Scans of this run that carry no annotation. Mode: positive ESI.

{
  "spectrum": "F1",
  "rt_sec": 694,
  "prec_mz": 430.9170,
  "masses": [90.978, 91.020, 158.965, 203.040, 226.951, 257.132, 277.175, 298.327, 329.192, 343.284, 345.116, 345.282, 361.114, 364.170, 370.809, 371.177, 374.894, 377.233, 388.221, 412.431, 429.242, 429.298],
  "heights": [10, 10, 65, 11, 100, 9, 8, 8, 10, 9, 9, 9, 8, 11, 8, 9, 11, 8, 9, 9, 12, 30]
}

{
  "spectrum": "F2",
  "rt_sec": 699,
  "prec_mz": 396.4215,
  "masses": [95.086, 97.100, 106.066, 114.065, 116.108, 130.125, 137.136, 161.136, 210.231, 266.287, 284.298, 285.283, 294.312, 295.324, 298.304, 309.139, 312.323, 378.414, 394.193, 394.223, 394.271, 396.419],
  "heights": [16, 18, 15, 18, 14, 29, 14, 14, 14, 14, 46, 14, 16, 15, 25, 16, 24, 20, 22, 18, 25, 100]
}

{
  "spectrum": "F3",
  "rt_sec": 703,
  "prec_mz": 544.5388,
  "masses": [226.951, 245.117, 261.147, 280.139, 282.319, 319.214, 321.205, 333.132, 375.319, 377.203, 377.273, 384.228, 457.446, 468.412, 484.270, 485.448, 541.289, 541.421, 541.494, 541.849, 542.461, 542.575],
  "heights": [63, 68, 76, 58, 69, 79, 100, 58, 74, 57, 59, 59, 78, 57, 62, 83, 62, 63, 92, 62, 61, 58]
}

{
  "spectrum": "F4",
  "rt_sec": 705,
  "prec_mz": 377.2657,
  "masses": [112.112, 125.095, 137.063, 145.032, 159.119, 165.081, 187.119, 230.160, 237.108, 241.845, 247.145, 289.244, 290.254, 290.359, 294.177, 306.180, 307.156, 315.203, 317.142, 321.206, 375.237, 375.317],
  "heights": [22, 23, 28, 27, 23, 26, 22, 29, 26, 23, 30, 25, 28, 32, 22, 23, 23, 24, 24, 25, 100, 46]
}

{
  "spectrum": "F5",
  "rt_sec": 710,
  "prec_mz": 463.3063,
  "masses": [137.065, 139.044, 170.094, 179.101, 193.079, 215.130, 221.113, 251.139, 261.131, 262.152, 324.180, 333.203, 349.166, 359.224, 363.249, 403.259, 403.313, 415.298, 461.282, 461.335, 461.352, 463.300],
  "heights": [8, 7, 9, 8, 9, 10, 13, 7, 8, 9, 7, 8, 8, 10, 8, 9, 12, 7, 18, 13, 12, 100]
}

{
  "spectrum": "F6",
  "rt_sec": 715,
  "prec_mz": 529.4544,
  "masses": [189.048, 219.059, 226.950, 231.101, 261.150, 263.125, 270.332, 329.205, 333.279, 455.429, 459.417, 471.331, 471.372, 496.346, 525.833, 526.603, 527.211, 527.365, 527.429, 527.439, 527.839, 529.455],
  "heights": [15, 14, 20, 17, 27, 18, 13, 17, 15, 16, 14, 20, 14, 19, 14, 21, 20, 14, 16, 26, 23, 100]
}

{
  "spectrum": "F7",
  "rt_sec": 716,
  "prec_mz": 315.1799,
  "masses": [80.099, 121.062, 123.101, 136.100, 137.096, 145.076, 161.130, 183.059, 193.158, 209.132, 217.164, 226.094, 255.164, 257.261, 259.143, 269.179, 299.115, 312.733, 313.060, 315.181],
  "heights": [24, 72, 65, 50, 48, 94, 72, 76, 100, 69, 78, 59, 83, 50, 83, 70, 54, 33, 41, 57]
}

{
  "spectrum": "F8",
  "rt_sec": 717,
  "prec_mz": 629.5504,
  "masses": [137.061, 158.960, 177.095, 203.032, 218.923, 226.950, 227.956, 251.125, 275.117, 280.198, 375.246, 420.909, 487.325, 517.447, 545.376, 569.455, 572.482, 627.348, 627.444, 627.451, 627.526, 627.583],
  "heights": [18, 20, 19, 20, 18, 44, 19, 19, 21, 28, 24, 20, 19, 27, 20, 25, 19, 23, 31, 30, 61, 100]
}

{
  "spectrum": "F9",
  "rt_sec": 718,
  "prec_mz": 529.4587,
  "masses": [101.055, 159.117, 189.053, 221.143, 226.949, 237.105, 271.124, 275.966, 319.249, 389.247, 403.326, 417.372, 458.445, 494.546, 511.299, 526.612, 527.278, 527.334, 527.411, 527.445, 527.865, 529.453],
  "heights": [29, 39, 29, 28, 42, 29, 28, 29, 27, 28, 27, 31, 32, 35, 28, 36, 29, 45, 50, 64, 40, 100]
}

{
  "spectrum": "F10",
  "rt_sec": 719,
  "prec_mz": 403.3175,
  "masses": [102.091, 165.082, 190.056, 209.068, 209.089, 213.053, 221.135, 261.140, 273.068, 273.173, 275.289, 305.176, 331.216, 343.218, 345.196, 345.245, 347.216, 385.203, 401.227, 401.257, 401.296, 403.314],
  "heights": [31, 40, 30, 31, 32, 31, 33, 35, 35, 30, 30, 28, 36, 46, 30, 35, 49, 31, 40, 40, 76, 100]
}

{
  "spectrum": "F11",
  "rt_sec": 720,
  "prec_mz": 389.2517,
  "masses": [114.081, 177.078, 178.985, 191.064, 193.085, 200.104, 205.127, 206.114, 218.090, 251.122, 261.146, 270.115, 277.176, 289.133, 298.095, 317.204, 327.213, 333.181, 369.207, 373.209, 387.237, 389.248],
  "heights": [5, 5, 5, 4, 5, 4, 4, 8, 5, 4, 7, 4, 6, 5, 4, 4, 5, 4, 5, 4, 11, 100]
}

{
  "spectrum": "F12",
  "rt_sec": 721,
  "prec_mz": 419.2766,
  "masses": [178.097, 179.073, 193.084, 233.125, 264.159, 265.136, 273.181, 289.173, 293.133, 305.136, 357.202, 357.234, 361.198, 371.228, 375.259, 401.206, 401.296, 417.212, 417.259, 417.301, 417.340, 419.271],
  "heights": [18, 23, 22, 15, 13, 15, 15, 16, 22, 14, 16, 21, 22, 13, 14, 14, 19, 19, 50, 34, 20, 100]
}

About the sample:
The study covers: Acropora, Porites
MS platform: maXis
Run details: transect sample: D; method: maXis qTOF positive mode; extract: 70% methanol; material: coral or algae tissue disc; setting: Millennium island
Dataset: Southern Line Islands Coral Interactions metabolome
